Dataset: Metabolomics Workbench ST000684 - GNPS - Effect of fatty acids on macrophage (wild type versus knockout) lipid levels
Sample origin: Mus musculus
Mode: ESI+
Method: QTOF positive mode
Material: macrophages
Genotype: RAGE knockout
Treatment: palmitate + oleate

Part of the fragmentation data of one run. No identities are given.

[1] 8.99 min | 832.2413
mass, norm. int.
221.0835, 7
266.9977, 3
281.0507, 14
341.0171, 5
355.0699, 37
415.0375, 5
429.0887, 7
503.1086, 7
577.1269, 4
832.2405, 100

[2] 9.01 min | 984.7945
mass, norm. int.
282.2790, 1
408.2874, 1
577.5212, 17
578.5244, 1
605.5493, 12
924.5854, 1
925.5555, 1
949.7948, 1
967.8205, 1
984.7997, 100

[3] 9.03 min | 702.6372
mass, norm. int.
313.2528, 12
339.2878, 14
364.2639, 16
387.2916, 13
604.5232, 10
629.6122, 16
634.6527, 11
667.6119, 32
685.6093, 56
702.6317, 100

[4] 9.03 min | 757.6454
mass, norm. int.
59.0640, 2
207.0292, 1
281.0555, 3
367.2409, 3
503.1430, 1
574.5049, 2
613.9003, 1
675.6409, 6
721.4777, 1
757.6409, 100

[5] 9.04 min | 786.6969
mass, norm. int.
88.1125, 6
184.0721, 76
207.9965, 6
579.5364, 4
601.5018, 7
601.5303, 7
699.5095, 3
699.5811, 4
768.6295, 3
786.6971, 100

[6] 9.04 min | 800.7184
mass, norm. int.
88.1132, 44
102.1273, 56
392.2865, 53
457.2120, 67
518.2371, 68
615.5532, 100
713.4349, 38
713.4612, 56
718.6523, 40
757.5028, 49

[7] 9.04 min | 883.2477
mass, norm. int.
69.0465, 9
552.5006, 7
558.4606, 7
592.4982, 9
793.5862, 15
793.6356, 9
796.5062, 6
848.7217, 16
880.9694, 5
883.2423, 100

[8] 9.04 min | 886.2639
mass, norm. int.
71.0634, 8
575.5092, 6
587.4679, 31
589.4840, 22
615.4970, 37
826.4595, 7
851.6992, 6
869.3793, 35
869.7173, 89
886.2571, 100

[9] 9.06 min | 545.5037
mass, norm. int.
123.1170, 6
267.1204, 1
267.1746, 1
356.2905, 1
472.4218, 1
508.9602, 5
508.9777, 1
509.4673, 3
529.3638, 1
545.5031, 100

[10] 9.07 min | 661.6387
mass, norm. int.
301.1421, 6
346.3402, 7
360.3543, 7
388.3598, 5
407.3231, 4
419.3533, 3
421.3669, 2
626.6118, 100
643.6036, 15
644.6099, 4

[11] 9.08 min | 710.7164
mass, norm. int.
59.0623, 31
88.1125, 100
89.1152, 16
411.3539, 11
439.3754, 9
467.4032, 12
622.6476, 15
623.6533, 47
675.6459, 14
675.6996, 8

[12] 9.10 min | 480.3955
mass, norm. int.
88.1120, 64
89.1151, 24
167.9973, 8
339.2894, 4
420.3773, 3
462.2481, 4
462.3665, 4
463.3822, 4
463.4095, 3
480.3993, 100

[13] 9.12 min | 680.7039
mass, norm. int.
59.0624, 5
439.2069, 4
495.2648, 15
551.3304, 16
565.5201, 4
607.3952, 28
662.6969, 5
663.4543, 100
663.6474, 2
680.6982, 54

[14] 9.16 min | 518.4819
mass, norm. int.
123.1159, 6
159.0644, 6
240.1301, 1
381.3005, 9
441.3222, 4
458.3368, 1
481.9312, 1
483.3690, 1
501.3433, 2
518.4799, 100

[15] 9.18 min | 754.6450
mass, norm. int.
88.1120, 16
381.3203, 21
455.3618, 20
481.3727, 14
577.5256, 20
613.5441, 25
639.5550, 19
719.5994, 100
737.6481, 16
737.7061, 13

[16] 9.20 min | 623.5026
mass, norm. int.
254.2840, 19
255.2868, 15
265.2657, 2
272.2971, 5
273.2999, 3
337.2746, 8
605.6414, 71
606.6278, 13
621.6518, 2
623.5042, 100

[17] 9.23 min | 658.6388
mass, norm. int.
360.3513, 17
640.6276, 100
658.6465, 17

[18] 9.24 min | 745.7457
mass, norm. int.
88.1133, 100
184.0741, 6
463.2088, 5
603.5315, 11
604.5399, 92
630.5516, 12
640.6169, 6
641.6226, 5
679.6444, 5
680.6268, 20

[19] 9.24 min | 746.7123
mass, norm. int.
88.1128, 41
89.0722, 13
184.0737, 26
605.5511, 100
631.5793, 10
640.6240, 34
664.6539, 14
680.6214, 77
686.6320, 56
729.5696, 19

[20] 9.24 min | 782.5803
mass, norm. int.
184.0738, 18
599.5055, 17
640.6347, 19
680.6226, 19
681.6228, 100
723.4968, 17
723.5184, 5
747.6424, 8
762.6150, 6
765.5870, 6

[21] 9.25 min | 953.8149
mass, norm. int.
149.0226, 6
205.0848, 7
279.1586, 27
360.3531, 6
640.6316, 100
658.6440, 5
675.6662, 33
846.5516, 2

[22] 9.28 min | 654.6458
mass, norm. int.
313.2737, 7
339.2890, 50
395.3522, 4
619.6019, 100
637.3028, 6
637.6121, 57

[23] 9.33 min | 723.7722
mass, norm. int.
88.1131, 23
607.3984, 3
618.6528, 2
625.5182, 4
636.6605, 11
663.4517, 8
688.6353, 7
705.6865, 2
706.4982, 2
723.7666, 100

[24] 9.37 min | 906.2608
mass, norm. int.
221.0836, 4
281.0508, 5
295.1034, 2
341.0173, 6
355.0701, 16
415.0360, 2
429.0890, 24
503.1054, 3
889.2327, 2
906.2599, 100

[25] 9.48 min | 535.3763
mass, norm. int.
119.0834, 2
181.0849, 2
197.0802, 33
237.1146, 4
325.2871, 2
440.1273, 3
475.2249, 2
475.2896, 2
503.3348, 3
535.3801, 100

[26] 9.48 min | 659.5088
mass, norm. int.
133.1010, 1
197.0799, 13
203.1809, 2
237.1103, 3
407.3541, 1
609.4302, 2
641.4898, 3
641.6321, 1
642.5823, 2
659.5021, 100

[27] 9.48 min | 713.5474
mass, norm. int.
197.0802, 14
412.3468, 3
439.3764, 5
440.3790, 9
467.4082, 4
496.4349, 4
552.5038, 3
580.5348, 3
640.5947, 3
713.5452, 100

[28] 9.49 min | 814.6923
mass, norm. int.
149.1319, 4
197.0804, 72
198.0836, 30
199.0854, 7
237.1098, 6
629.5521, 6
715.5547, 4
765.6052, 4
779.6277, 13
797.6371, 100

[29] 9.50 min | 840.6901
mass, norm. int.
313.2755, 8
549.4880, 18
551.5034, 100
553.5079, 5
567.4877, 10
655.5673, 25
775.5402, 5
805.7255, 4
823.7473, 13
840.6979, 23

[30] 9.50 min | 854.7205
mass, norm. int.
59.0627, 100
60.0657, 5
551.5010, 5
565.4826, 9
567.5559, 12
581.5334, 9
655.5652, 5
796.6243, 8

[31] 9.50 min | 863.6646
mass, norm. int.
69.0459, 8
531.4835, 5
563.5008, 4
578.5173, 4
590.4825, 8
591.4850, 4
591.5156, 4
603.5392, 4
846.7141, 6
863.6665, 100

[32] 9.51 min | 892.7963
mass, norm. int.
575.5051, 13
577.5178, 20
592.5053, 12
593.5052, 15
601.5211, 18
603.5363, 12
619.5206, 11
857.7529, 53
875.7550, 35
892.7911, 100

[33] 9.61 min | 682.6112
mass, norm. int.
313.2726, 8
339.2882, 21
365.3206, 27
369.3490, 9
383.3296, 52
647.6307, 60
665.4650, 5
665.5895, 21
665.6412, 35
682.6113, 100

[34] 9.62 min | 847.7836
mass, norm. int.
262.2488, 1
551.5042, 14
574.5192, 65
591.4999, 3
591.6010, 2
723.3499, 1
760.5769, 4
760.6075, 3
787.6816, 2
847.7775, 100

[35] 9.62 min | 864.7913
mass, norm. int.
547.4710, 10
549.4888, 21
551.5007, 17
565.4844, 39
573.4891, 17
577.5199, 100
591.4977, 71
593.5136, 9
829.7290, 14
847.7393, 19

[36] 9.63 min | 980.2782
mass, norm. int.
221.0835, 5
281.0509, 11
295.1036, 2
341.0186, 6
355.0704, 12
415.0378, 3
429.0896, 18
503.1085, 15
963.2513, 3
980.2787, 100

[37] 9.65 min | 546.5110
mass, norm. int.
123.1153, 4
133.0834, 1
247.2033, 1
291.2311, 1
509.9665, 1
511.4106, 1
529.3731, 4
544.7622, 1
546.5115, 100

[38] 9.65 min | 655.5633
mass, norm. int.
255.2103, 23
285.2489, 1
285.2648, 1
377.1186, 1
511.4498, 11
574.5657, 1
588.5770, 1
595.3004, 1
638.3004, 1
655.5681, 100

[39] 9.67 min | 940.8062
mass, norm. int.
577.5197, 16
595.4715, 3
623.5045, 3
625.5168, 3
641.5155, 7
649.5289, 2
667.5306, 6
905.7632, 12
923.7714, 8
940.7979, 100

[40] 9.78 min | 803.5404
mass, norm. int.
413.2664, 100
520.5074, 37
521.5121, 69
538.5200, 3
539.5236, 7
546.5250, 6
547.5256, 14
564.5388, 7
565.5376, 14
803.5439, 38

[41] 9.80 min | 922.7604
mass, norm. int.
551.5097, 1
577.5211, 4
603.5357, 5
605.5544, 11
623.5536, 1
631.5682, 3
640.5000, 1
887.8054, 5
905.8110, 3
922.7587, 100

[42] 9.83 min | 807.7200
mass, norm. int.
59.0622, 3
521.4600, 2
536.5061, 4
548.4799, 2
623.5068, 3
720.4823, 2
772.6617, 3
772.7595, 2
789.7782, 2
807.7295, 100

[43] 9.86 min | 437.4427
mass, norm. int.
88.1129, 26
217.0534, 24
235.0659, 6
261.0429, 36
350.3289, 5
377.1272, 100
377.1801, 4
377.2035, 5
378.1392, 14
437.4437, 28

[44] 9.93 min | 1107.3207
mass, norm. int.
69.0458, 2
71.0620, 2
885.7016, 1
1047.5555, 1
1047.6300, 1
1063.5647, 1
1071.6195, 1
1090.0216, 1
1090.9987, 1
1107.3148, 100

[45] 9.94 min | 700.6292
mass, norm. int.
143.0156, 16
413.3093, 31
561.5281, 3
580.5385, 7
580.5645, 3
602.5097, 7
602.5414, 4
683.5330, 4
683.5978, 100
700.6268, 61

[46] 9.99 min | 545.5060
mass, norm. int.
123.1162, 4
508.9580, 3
509.4640, 2
543.7702, 1
545.5041, 100

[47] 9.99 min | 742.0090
mass, norm. int.
546.5089, 1
576.8387, 2
577.8505, 23
601.5118, 1
627.5302, 5
659.9294, 11
668.6369, 1
706.6700, 1
725.5079, 1
742.0067, 100

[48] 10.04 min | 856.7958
mass, norm. int.
509.4889, 24
523.4727, 44
551.4993, 34
583.5291, 98
597.5063, 41
611.5599, 45
625.5367, 23
774.6637, 100
821.7579, 84
839.7759, 23

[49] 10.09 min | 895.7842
mass, norm. int.
549.4861, 100
550.4901, 93
552.5046, 22
580.5394, 20
621.4842, 18
622.4861, 46
623.5000, 25
624.5053, 31
625.5246, 16
878.7352, 35

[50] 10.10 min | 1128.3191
mass, norm. int.
221.0836, 4
281.0512, 6
295.1030, 2
341.0187, 3
355.0699, 14
429.0889, 15
503.1071, 6
577.1266, 2
1111.2893, 5
1128.3156, 100

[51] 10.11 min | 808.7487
mass, norm. int.
509.4598, 15
521.4540, 3
535.4983, 26
537.5153, 32
549.4859, 31
550.4932, 2
551.5081, 3
563.5114, 11
577.5180, 2
808.7600, 100

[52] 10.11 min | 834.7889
mass, norm. int.
535.4997, 20
537.5155, 15
547.4669, 1
561.5165, 16
563.5345, 27
575.5002, 29
576.5070, 3
577.5114, 1
817.7465, 2
834.7830, 100

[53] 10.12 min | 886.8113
mass, norm. int.
565.5381, 5
567.5553, 26
581.8339, 6
582.8380, 9
597.4835, 9
613.5393, 7
613.8918, 3
614.8904, 6
869.7787, 7
886.8055, 100

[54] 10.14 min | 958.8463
mass, norm. int.
603.5325, 3
611.5482, 5
625.5095, 4
637.5718, 6
659.5588, 6
876.7122, 27
877.7236, 3
901.7034, 5
941.8094, 4
958.8359, 100

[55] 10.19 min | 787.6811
mass, norm. int.
184.0727, 6
185.0744, 1
509.4694, 1
531.4439, 2
537.4819, 1
603.5374, 1
714.6912, 1
769.7679, 1
785.1619, 1
787.6775, 100

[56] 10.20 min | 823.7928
mass, norm. int.
524.5054, 7
549.4870, 14
550.5178, 12
551.5103, 2
552.5359, 14
553.5089, 2
554.5116, 1
564.5242, 2
578.5502, 6
823.7917, 100

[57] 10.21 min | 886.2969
mass, norm. int.
552.5032, 27
581.8340, 53
612.5623, 40
613.5620, 38
613.8865, 28
626.5404, 22
627.5369, 29
851.7949, 45
869.7862, 32
886.2960, 100

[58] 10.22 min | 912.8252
mass, norm. int.
293.2258, 5
311.2367, 10
329.3270, 3
566.5538, 8
567.5553, 76
623.5027, 30
624.5078, 3
639.5563, 32
895.7981, 18
912.8221, 100

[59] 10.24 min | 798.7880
mass, norm. int.
239.2364, 3
240.2407, 3
523.4724, 51
524.4752, 99
525.4774, 100
551.5042, 25
552.5067, 72
553.5094, 81
725.6998, 7
796.1993, 3

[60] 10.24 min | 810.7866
mass, norm. int.
239.2359, 2
523.4728, 6
536.5151, 7
537.5178, 100
551.5026, 71
552.5068, 8
565.5507, 6
810.7845, 58

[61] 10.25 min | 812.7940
mass, norm. int.
523.4717, 90
524.4728, 42
537.5200, 4
538.5236, 14
539.5253, 94
553.5102, 8
566.5552, 7
567.5566, 100
810.1919, 2
812.7927, 76

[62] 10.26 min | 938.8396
mass, norm. int.
293.2272, 2
311.2368, 4
592.5696, 3
593.5728, 48
639.5593, 15
649.5209, 13
878.6805, 2
903.8279, 2
921.8169, 8
938.8395, 100

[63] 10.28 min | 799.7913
mass, norm. int.
523.4714, 15
524.4760, 60
525.4792, 100
526.4820, 81
551.5018, 6
552.5082, 29
553.5114, 56
554.5132, 53
726.7048, 5

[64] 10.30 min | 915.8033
mass, norm. int.
313.2551, 12
314.2576, 12
567.5573, 64
568.5613, 54
593.5717, 12
594.5742, 13
626.5241, 100
641.5730, 43
642.5770, 63
898.8173, 75

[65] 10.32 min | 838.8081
mass, norm. int.
539.5268, 59
549.4885, 96
550.4922, 13
551.5049, 13
564.5400, 7
565.5421, 89
566.5563, 6
567.5574, 100
593.5744, 53
838.8080, 91

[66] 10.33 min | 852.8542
mass, norm. int.
551.4930, 81
552.4993, 86
553.5023, 58
563.5350, 37
577.5123, 57
578.5151, 85
579.5209, 100
580.5283, 63
581.5322, 44
593.5722, 37

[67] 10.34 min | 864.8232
mass, norm. int.
564.5387, 7
565.5425, 71
567.5579, 38
575.5045, 78
576.5087, 10
577.5198, 16
591.5587, 51
593.5731, 77
847.8019, 6
864.8240, 100

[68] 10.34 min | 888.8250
mass, norm. int.
203.1806, 3
269.2268, 3
287.2363, 5
313.2740, 3
329.3268, 3
567.5581, 43
599.5040, 12
615.5572, 13
871.8002, 8
888.8242, 100

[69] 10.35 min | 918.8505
mass, norm. int.
88.1132, 28
612.8856, 8
613.8920, 95
614.8956, 100
615.8995, 8
918.8466, 71

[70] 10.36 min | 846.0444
mass, norm. int.
478.2709, 30
547.4622, 39
549.4839, 49
549.5056, 38
551.5172, 44
575.4910, 100
577.4985, 33
577.5365, 39
661.5905, 58
787.6174, 27

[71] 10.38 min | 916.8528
mass, norm. int.
610.8771, 4
611.8798, 40
612.8850, 100
613.8909, 77
614.8972, 20
914.4150, 3

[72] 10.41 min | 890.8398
mass, norm. int.
567.5552, 13
591.5568, 35
593.5718, 33
601.5188, 38
602.5228, 5
603.5363, 4
617.5721, 12
855.7995, 3
873.8132, 10
890.8358, 100

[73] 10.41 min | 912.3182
mass, norm. int.
565.5182, 6
607.8533, 33
608.8603, 41
609.8657, 37
610.8723, 28
611.8794, 21
612.8842, 13
625.5187, 6
639.5339, 7
912.3132, 100

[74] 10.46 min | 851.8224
mass, norm. int.
239.2363, 3
265.2525, 3
313.2741, 2
551.5017, 56
552.5054, 77
577.5170, 74
578.5208, 100
579.5226, 3
834.7624, 6
849.0594, 3

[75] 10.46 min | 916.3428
mass, norm. int.
315.2657, 7
567.5572, 35
610.8776, 4
611.8795, 45
612.8852, 44
613.8895, 19
627.5342, 34
643.5885, 32
899.8250, 27
916.3396, 100

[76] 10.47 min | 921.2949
mass, norm. int.
88.1128, 100
89.1157, 10
551.5050, 5
577.5194, 4
614.8981, 6
615.9017, 13
616.8928, 5
616.9153, 5
855.7476, 3
921.3036, 23

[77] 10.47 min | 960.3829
mass, norm. int.
551.5178, 21
552.5132, 42
577.5166, 28
611.5405, 36
612.5321, 24
613.5531, 45
673.4945, 38
925.8088, 66
943.7880, 30
943.8233, 100

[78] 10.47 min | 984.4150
mass, norm. int.
102.1275, 92
551.5062, 100
552.4946, 44
573.5330, 28
577.5217, 34
637.5419, 27
924.6772, 89
924.7264, 94
942.7104, 29
967.8282, 29

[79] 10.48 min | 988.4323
mass, norm. int.
88.1118, 40
551.5006, 45
593.5666, 25
715.6202, 37
829.7366, 26
830.6828, 16
830.7168, 68
830.7443, 74
971.8677, 32
988.4349, 100

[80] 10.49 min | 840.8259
mass, norm. int.
239.2368, 4
255.2913, 2
551.5024, 73
552.5067, 18
566.5547, 16
567.5565, 100
568.5612, 3
840.8231, 54

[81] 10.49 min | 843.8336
mass, norm. int.
255.2927, 1
551.5026, 2
552.5137, 5
553.5128, 4
554.5140, 39
567.5568, 12
568.5610, 27
569.5641, 34
570.5650, 23
843.8345, 100

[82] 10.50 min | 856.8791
mass, norm. int.
567.5571, 100
568.5619, 5
574.4846, 5
577.5189, 3
578.5206, 5
582.6073, 4
583.6116, 53
599.4959, 4
600.5042, 8
856.8755, 39

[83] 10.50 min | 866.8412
mass, norm. int.
265.2527, 3
566.5541, 12
567.5558, 100
577.5177, 92
578.5241, 22
592.5701, 9
593.5717, 94
849.8141, 7
864.0721, 3
866.8390, 79

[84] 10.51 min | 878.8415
mass, norm. int.
577.5189, 36
578.5218, 98
579.5249, 100
603.5338, 15
604.5381, 43
605.5414, 61
861.7823, 9

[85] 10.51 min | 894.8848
mass, norm. int.
88.1130, 100
551.5038, 3
552.5131, 4
577.5193, 3
578.5217, 6
593.5726, 24
594.5748, 48
595.5795, 34
605.5398, 42
877.8458, 3

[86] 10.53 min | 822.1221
mass, norm. int.
184.0721, 12
523.4732, 46
523.5049, 8
524.5243, 11
549.4837, 100
551.4808, 14
551.5163, 44
565.5660, 3
577.5146, 50
577.5447, 9

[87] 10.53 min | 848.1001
mass, norm. int.
339.2849, 7
549.4855, 77
551.5112, 22
565.5845, 8
566.5516, 13
575.4974, 75
577.5217, 100
592.5549, 12
603.5304, 28
603.5609, 16

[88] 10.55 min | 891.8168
mass, norm. int.
59.0628, 4
591.5660, 4
592.5686, 100
593.5739, 17
603.5347, 57
604.5365, 5
874.8195, 4

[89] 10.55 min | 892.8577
mass, norm. int.
265.2522, 3
592.5698, 11
593.5715, 100
603.5337, 67
604.5410, 11
875.8287, 8
892.8529, 77

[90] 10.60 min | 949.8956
mass, norm. int.
88.1127, 10
89.1157, 2
116.1437, 2
612.8828, 3
613.8921, 29
644.9432, 7
645.9482, 58
646.9558, 5
881.7622, 2
949.8876, 100

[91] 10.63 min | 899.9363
mass, norm. int.
552.5765, 31
553.5766, 100
554.5815, 72
579.5347, 85
599.5048, 28
626.5179, 36
627.5344, 40
641.5754, 27
642.5723, 31
882.8063, 32

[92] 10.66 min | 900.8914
mass, norm. int.
313.2532, 6
552.5775, 5
553.5789, 100
579.5397, 9
579.5903, 8
611.5397, 30
625.5186, 9
627.5897, 27
641.5705, 15
883.8349, 54

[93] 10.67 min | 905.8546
mass, norm. int.
592.5687, 5
603.5333, 22
604.5381, 58
605.5414, 100
606.5471, 91
607.5724, 6
617.5496, 6
631.5578, 10
632.5610, 9
888.7979, 14

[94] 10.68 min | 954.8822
mass, norm. int.
343.3001, 16
399.3252, 5
577.5193, 68
603.5339, 11
605.5497, 16
653.5491, 19
655.5659, 100
681.5820, 80
919.8064, 6
937.8234, 79

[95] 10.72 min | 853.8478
mass, norm. int.
239.2366, 4
551.5022, 60
552.5056, 79
553.5089, 3
579.5330, 72
580.5364, 100
581.5417, 3
780.7612, 2
851.0831, 4

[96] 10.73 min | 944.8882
mass, norm. int.
315.2671, 3
567.5583, 2
595.5900, 14
643.5860, 14
645.5882, 1
655.5643, 15
656.5757, 2
671.6235, 3
927.8543, 14
944.8856, 100

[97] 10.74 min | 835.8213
mass, norm. int.
535.5065, 33
536.5135, 58
537.5240, 30
538.5280, 60
561.5253, 46
562.5300, 100
563.5398, 24
564.5449, 62
579.5349, 29
818.7704, 27

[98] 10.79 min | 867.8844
mass, norm. int.
551.5027, 3
566.5538, 21
567.5584, 9
568.5594, 3
578.5256, 6
579.5357, 73
580.5390, 100
593.5646, 5
594.5828, 24
595.5902, 6

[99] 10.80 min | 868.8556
mass, norm. int.
551.5026, 6
566.5530, 3
567.5577, 58
568.5601, 2
579.5355, 54
580.5394, 37
581.5412, 36
594.5793, 4
595.5891, 56
868.8483, 100

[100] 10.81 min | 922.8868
mass, norm. int.
88.1127, 4
603.5351, 40
604.5377, 6
622.6064, 5
623.6108, 69
633.5748, 2
905.8663, 3
922.8908, 100
